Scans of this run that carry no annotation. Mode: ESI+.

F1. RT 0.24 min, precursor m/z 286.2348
strong (>30%): 251.201 269.210 286.239
medium (5-30%): 205.195 215.181 233.189
weak (<5%): 121.103 135.118 269.244

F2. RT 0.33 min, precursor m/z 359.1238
strong (>30%): 240.106 299.101 359.127
medium (5-30%): 59.063 211.086 212.109 227.122 239.082 253.095 255.110 299.134 315.135 342.019 342.097

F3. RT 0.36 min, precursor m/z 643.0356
strong (>30%): 413.025 527.153 527.169 589.048
medium (5-30%): 328.936 411.021 605.066 607.046 624.993 625.018 625.050

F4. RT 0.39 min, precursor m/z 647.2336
strong (>30%): 629.230 647.234
medium (5-30%): 138.939 220.941 284.975 300.946 302.942 464.956 466.949 482.921 548.913 548.956 564.922 611.211

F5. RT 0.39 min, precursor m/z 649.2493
strong (>30%): 649.250
medium (5-30%): 299.141 331.137 513.217 531.227 589.030 631.246
weak (<5%): 231.115 301.113 315.139 427.161 429.165 468.953 485.038

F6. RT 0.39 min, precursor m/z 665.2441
strong (>30%): 315.133 647.239 665.246
medium (5-30%): 233.095 315.102 333.109 443.143 484.926 511.195 528.200 529.208 587.209 605.218 629.221

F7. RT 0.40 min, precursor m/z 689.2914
strong (>30%): 247.072 292.882 345.084 360.958 427.093 509.082 524.962 629.120 629.149
medium (5-30%): 329.029 562.957 591.094 606.978 647.146

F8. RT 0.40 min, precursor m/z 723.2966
strong (>30%): 166.953 394.905 445.058 527.069 625.060 663.099 663.193 687.132
medium (5-30%): 300.936 332.892 427.090 526.987 624.939 641.182

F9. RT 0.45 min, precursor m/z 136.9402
strong (>30%): 92.050 136.940
medium (5-30%): 65.044 67.062 80.054 108.069 109.080 120.043
weak (<5%): 82.071 110.067

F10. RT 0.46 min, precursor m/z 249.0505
strong (>30%): 249.051
medium (5-30%): 136.979 166.954
weak (<5%): 136.074

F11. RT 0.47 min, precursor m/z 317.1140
strong (>30%): 136.941 218.944
medium (5-30%): 85.029 226.116 234.917 256.967 270.942 299.136 299.172
weak (<5%): 234.070 255.116

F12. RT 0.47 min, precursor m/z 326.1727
strong (>30%): 326.171
medium (5-30%): 197.094 235.095 309.224
weak (<5%): 263.200

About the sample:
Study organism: Homo sapiens/Rattus norvegicus
Method: QTOF positive mode
Title: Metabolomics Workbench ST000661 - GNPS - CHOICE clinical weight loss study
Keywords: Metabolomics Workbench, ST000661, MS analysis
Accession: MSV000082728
